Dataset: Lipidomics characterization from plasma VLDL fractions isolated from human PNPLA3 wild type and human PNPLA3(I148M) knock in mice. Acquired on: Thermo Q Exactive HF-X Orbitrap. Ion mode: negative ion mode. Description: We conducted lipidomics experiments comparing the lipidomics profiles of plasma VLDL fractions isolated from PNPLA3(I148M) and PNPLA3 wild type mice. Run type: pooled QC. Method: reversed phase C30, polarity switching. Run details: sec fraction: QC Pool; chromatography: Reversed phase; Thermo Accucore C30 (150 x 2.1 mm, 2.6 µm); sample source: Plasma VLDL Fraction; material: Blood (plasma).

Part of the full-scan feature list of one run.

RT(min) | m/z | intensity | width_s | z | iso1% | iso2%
20.48 | 494.853 | 9.1e4 | 26 | - | - | -
20.49 | 636.639 | 9.4e4 | 7 | - | - | -
20.49 | 274.977 | 9.1e4 | 8 | - | - | -
20.49 | 239.129 | 1.0e5 | 19 | - | - | -
20.50 | 995.882 | 1.6e5 | 6 | 1 | 73 | -
20.50 | 568.892 | 1.1e5 | 19 | - | - | -
20.50 | 285.967 | 9.3e4 | 5 | - | - | -
20.50 | 281.943 | 9.0e4 | 8 | - | - | -
20.52 | 367.907 | 1.1e5 | 49 | - | - | -
20.52 | 257.126 | 1.1e5 | 34 | - | - | -
20.52 | 331.113 | 9.9e4 | 18 | - | - | -
20.54 | 243.060 | 9.1e4 | 18 | - | - | -
20.56 | 245.989 | 1.0e5 | 26 | - | - | -
20.56 | 737.703 | 1.0e5 | 7 | - | - | -
20.56 | 709.675 | 9.1e4 | 6 | - | - | -
20.57 | 249.023 | 1.1e5 | 16 | - | - | -
20.58 | 574.885 | 9.0e4 | 5 | - | - | -
20.60 | 249.009 | 1.8e5 | 7 | - | - | -
20.60 | 278.111 | 1.4e5 | 19 | - | - | -
20.60 | 358.085 | 1.3e5 | 98 | - | - | -
20.60 | 269.140 | 1.1e5 | 46 | - | - | -
20.60 | 374.907 | 9.4e4 | 36 | - | - | -
20.61 | 284.943 | 1.1e5 | 39 | - | - | -
20.61 | 405.093 | 9.8e4 | 7 | - | - | -
20.61 | 582.557 | 9.6e4 | 10 | - | - | -
20.62 | 565.557 | 4.0e5 | 87 | 1 | 43 | -
20.62 | 1011.872 | 1.1e5 | 5 | - | - | -
20.62 | 208.072 | 9.1e4 | 9 | - | - | -
20.63 | 344.091 | 1.3e5 | 7 | - | - | -
20.63 | 400.109 | 9.2e4 | 21 | - | - | -
20.63 | 372.127 | 1.0e5 | 61 | - | - | -
20.63 | 241.095 | 9.9e4 | 19 | - | - | -
20.64 | 248.949 | 2.4e5 | 5 | - | - | -
20.64 | 665.648 | 1.0e5 | 7 | - | - | -
20.65 | 248.936 | 1.8e5 | 3 | - | - | -
20.66 | 596.572 | 2.1e5 | 52 | - | - | -
20.66 | 220.877 | 1.6e5 | 5 | - | - | -
20.66 | 300.132 | 9.3e4 | 7 | - | - | -
20.67 | 281.943 | 9.8e4 | 5 | - | - | -
20.68 | 317.966 | 9.0e4 | 17 | - | - | -
20.70 | 710.649 | 9.5e4 | 8 | - | - | -
20.70 | 697.661 | 9.1e4 | 9 | - | - | -
20.72 | 641.598 | 1.4e5 | 9 | - | - | -
20.74 | 501.441 | 1.1e5 | 9 | - | - | -
20.74 | 709.675 | 9.5e4 | 17 | - | - | -
20.74 | 737.703 | 9.5e4 | 8 | - | - | -
20.74 | 460.892 | 9.0e4 | 10 | - | - | -
20.75 | 247.980 | 1.0e5 | 7 | - | - | -
20.77 | 637.618 | 9.5e4 | 8 | - | - | -
20.78 | 510.883 | 9.0e4 | 5 | - | - | -
20.79 | 278.111 | 1.0e5 | 13 | - | - | -
20.80 | 367.907 | 9.4e4 | 26 | - | - | -
20.81 | 421.942 | 9.5e4 | 15 | - | - | -
20.83 | 697.661 | 1.0e5 | 7 | - | - | -
20.83 | 584.841 | 9.5e4 | 14 | - | - | -
20.84 | 385.939 | 2.1e5 | 21 | - | - | -
20.84 | 521.914 | 2.0e5 | 24 | - | - | -
20.84 | 656.886 | 1.3e5 | 12 | - | - | -
20.84 | 249.023 | 1.3e5 | 26 | - | - | -
20.84 | 490.859 | 1.1e5 | 12 | - | - | -
20.84 | 496.483 | 9.2e4 | 40 | - | - | -
20.84 | 572.822 | 1.0e5 | 11 | - | - | -
20.84 | 333.938 | 9.1e4 | 7 | - | - | -
20.85 | 250.161 | 1.1e5 | 25 | - | - | -
20.85 | 208.072 | 9.4e4 | 9 | - | - | -
20.86 | 501.441 | 9.7e4 | 3 | - | - | -
20.88 | 249.119 | 1.2e5 | 20 | - | - | -
20.88 | 248.826 | 1.2e5 | 5 | - | - | -
20.88 | 456.898 | 1.2e5 | 23 | - | - | -
20.88 | 480.960 | 1.0e5 | 15 | - | - | -
20.89 | 314.109 | 9.3e4 | 29 | - | - | -
20.89 | 315.142 | 9.3e4 | 36 | - | - | -
20.91 | 702.588 | 9.7e4 | 60 | - | - | -
20.92 | 248.944 | 3.5e5 | 39 | - | - | -
20.92 | 247.794 | 1.1e5 | 67 | - | - | -
20.92 | 286.027 | 9.6e4 | 11 | - | - | -
20.92 | 225.113 | 1.5e5 | 7 | - | - | -
20.92 | 346.998 | 1.1e5 | 17 | - | - | -
20.92 | 282.943 | 9.3e4 | 4 | - | - | -
20.93 | 580.576 | 1.8e5 | 67 | - | - | -
20.93 | 525.490 | 9.5e4 | 21 | - | - | -
20.94 | 216.981 | 9.8e4 | 13 | - | - | -
20.95 | 248.949 | 2.2e5 | 2 | - | - | -
20.95 | 262.124 | 9.2e4 | 18 | - | - | -
20.95 | 276.104 | 9.7e4 | 15 | - | - | -
20.97 | 854.962 | 1.1e5 | 27 | - | - | -
20.97 | 249.440 | 1.0e5 | 6 | - | - | -
20.98 | 472.407 | 9.2e4 | 7 | - | - | -
20.99 | 542.855 | 9.4e4 | 63 | - | - | -
21.00 | 225.116 | 1.2e5 | 6 | - | - | -
21.01 | 709.674 | 1.1e5 | 7 | - | - | -
21.02 | 863.844 | 1.1e5 | 5 | - | - | -
21.02 | 620.865 | 1.0e5 | 9 | - | - | -
21.02 | 765.734 | 9.7e4 | 7 | - | - | -
21.02 | 472.912 | 9.3e4 | 46 | - | - | -
21.03 | 572.888 | 1.1e5 | 9 | - | - | -
21.03 | 245.989 | 1.1e5 | 32 | - | - | -
21.05 | 697.661 | 9.7e4 | 13 | - | - | -
21.06 | 222.878 | 1.0e5 | 45 | - | - | -
21.07 | 269.140 | 9.7e4 | 10 | - | - | -
21.08 | 253.089 | 1.0e5 | 16 | - | - | -
21.08 | 460.892 | 9.4e4 | 6 | - | - | -
21.09 | 248.949 | 2.8e5 | 5 | - | - | -
21.09 | 763.756 | 9.9e4 | 14 | - | - | -
21.09 | 798.607 | 9.3e4 | 18 | - | - | -
21.09 | 581.534 | 1.7e5 | 12 | - | - | -
21.09 | 248.936 | 1.4e5 | 4 | - | - | -
21.09 | 793.629 | 9.1e4 | 3 | - | - | -
21.11 | 386.130 | 9.6e4 | 36 | - | - | -
21.11 | 708.697 | 9.6e4 | 41 | - | - | -
21.12 | 665.648 | 1.2e5 | 10 | - | - | -
21.13 | 609.564 | 1.2e5 | 16 | - | - | -
21.15 | 466.945 | 1.1e5 | 17 | - | - | -
21.15 | 317.965 | 9.2e4 | 30 | - | - | -
21.16 | 312.919 | 9.5e4 | 15 | - | - | -
21.17 | 375.164 | 9.0e4 | 60 | - | - | -
21.17 | 248.729 | 2.4e5 | 5 | - | - | -
21.17 | 247.794 | 1.0e5 | 36 | - | - | -
21.18 | 239.129 | 1.1e5 | 40 | - | - | -
21.18 | 262.989 | 1.1e5 | 43 | - | - | -
21.19 | 225.115 | 1.2e5 | 4 | - | - | -
21.19 | 249.117 | 1.2e5 | 26 | - | - | -
21.19 | 286.027 | 1.0e5 | 20 | - | - | -
21.20 | 249.120 | 1.1e5 | 11 | - | - | -
21.20 | 247.980 | 1.1e5 | 19 | - | - | -
21.20 | 514.893 | 1.1e5 | 10 | - | - | -
21.20 | 279.010 | 1.1e5 | 12 | - | - | -
21.20 | 421.942 | 1.1e5 | 11 | - | - | -
21.20 | 280.967 | 9.5e4 | 17 | - | - | -
21.21 | 250.964 | 2.1e5 | 15 | - | - | -
21.21 | 467.948 | 1.3e5 | 10 | - | - | -
21.21 | 535.935 | 1.0e5 | 11 | - | - | -
21.22 | 274.977 | 1.2e5 | 18 | - | - | -
21.22 | 333.938 | 1.1e5 | 12 | - | - | -
21.23 | 248.830 | 1.4e5 | 138 | - | - | -
21.23 | 281.944 | 1.2e5 | 21 | - | - | -
21.23 | 489.930 | 1.1e5 | 8 | - | - | -
21.24 | 362.941 | 1.3e5 | 9 | - | - | -
21.24 | 343.926 | 9.6e4 | 10 | - | - | -
21.24 | 439.889 | 9.4e4 | 28 | - | - | -
21.24 | 321.944 | 9.4e4 | 12 | - | - | -
21.24 | 402.985 | 9.3e4 | 10 | - | - | -
21.24 | 378.919 | 2.5e5 | 7 | - | - | -
21.24 | 468.942 | 2.5e5 | 53 | - | - | -
21.24 | 353.955 | 2.4e5 | 11 | - | - | -
21.24 | 396.891 | 2.0e5 | 11 | - | - | -
21.24 | 308.916 | 9.3e4 | 4 | - | - | -
21.25 | 682.644 | 9.6e4 | 5 | - | - | -
21.25 | 458.392 | 9.5e4 | 39 | - | - | -
21.26 | 264.934 | 1.4e5 | 15 | - | - | -
21.26 | 402.885 | 1.1e5 | 13 | - | - | -
21.26 | 248.826 | 1.1e5 | 11 | - | - | -
21.27 | 446.906 | 1.4e5 | 10 | - | - | -
21.27 | 225.113 | 1.3e5 | 2 | - | - | -
21.27 | 285.967 | 1.2e5 | 34 | - | - | -
21.27 | 536.885 | 9.4e4 | 19 | - | - | -
21.27 | 374.907 | 1.8e5 | 10 | - | - | -
21.27 | 494.853 | 1.0e5 | 20 | - | - | -
21.28 | 542.855 | 1.0e5 | 30 | - | - | -
21.29 | 500.907 | 1.6e5 | 22 | - | - | -
21.29 | 314.109 | 1.2e5 | 13 | - | - | -
21.29 | 300.132 | 9.8e4 | 3 | - | - | -
21.29 | 510.883 | 9.7e4 | 14 | - | - | -
21.36 | 572.888 | 9.3e4 | 16 | - | - | -
21.37 | 543.027 | 2.5e5 | 19 | - | - | -
21.37 | 581.533 | 1.4e5 | 18 | - | - | -
21.37 | 249.150 | 9.6e4 | 23 | - | - | -
21.38 | 690.956 | 2.3e5 | 57 | - | - | -
21.38 | 248.949 | 1.8e5 | 3 | - | - | -
21.38 | 384.948 | 1.5e5 | 20 | - | - | -
21.38 | 258.121 | 9.9e4 | 5 | - | - | -
21.38 | 715.614 | 9.2e4 | 8 | - | - | -
21.41 | 496.483 | 9.2e4 | 9 | - | - | -
21.43 | 843.593 | 9.0e4 | 25 | - | - | -
21.44 | 225.118 | 1.1e5 | 4 | - | - | -
21.45 | 225.114 | 1.2e5 | 5 | - | - | -
21.45 | 765.734 | 9.6e4 | 16 | - | - | -
21.45 | 570.890 | 9.9e4 | 17 | - | - | -
21.45 | 243.060 | 9.5e4 | 9 | - | - | -
21.46 | 793.630 | 9.7e4 | 8 | - | - | -
21.47 | 579.573 | 3.7e5 | 107 | - | - | -
21.47 | 798.607 | 1.2e5 | 22 | - | - | -
21.47 | 637.594 | 1.0e5 | 5 | - | - | -
21.47 | 269.140 | 9.6e4 | 22 | - | - | -
21.48 | 682.643 | 1.2e5 | 40 | - | - | -
21.48 | 249.023 | 1.1e5 | 33 | - | - | -
21.48 | 791.788 | 9.1e4 | 11 | - | - | -
21.49 | 814.602 | 1.2e5 | 12 | - | - | -
21.49 | 548.883 | 9.4e4 | 7 | - | - | -
21.49 | 286.027 | 9.1e4 | 3 | - | - | -
21.49 | 584.841 | 1.2e5 | 16 | - | - | -
21.49 | 665.648 | 1.1e5 | 16 | - | - | -
21.50 | 496.483 | 1.0e5 | 10 | - | - | -
21.51 | 226.965 | 1.2e5 | 7 | - | - | -
21.52 | 248.936 | 1.6e5 | 4 | - | - | -
21.52 | 497.440 | 1.6e5 | 26 | - | - | -
21.53 | 540.509 | 1.0e5 | 27 | - | - | -
21.53 | 891.876 | 9.5e4 | 20 | - | - | -
21.54 | 482.466 | 1.0e5 | 25 | - | - | -
21.56 | 892.877 | 1.0e5 | 5 | - | - | -
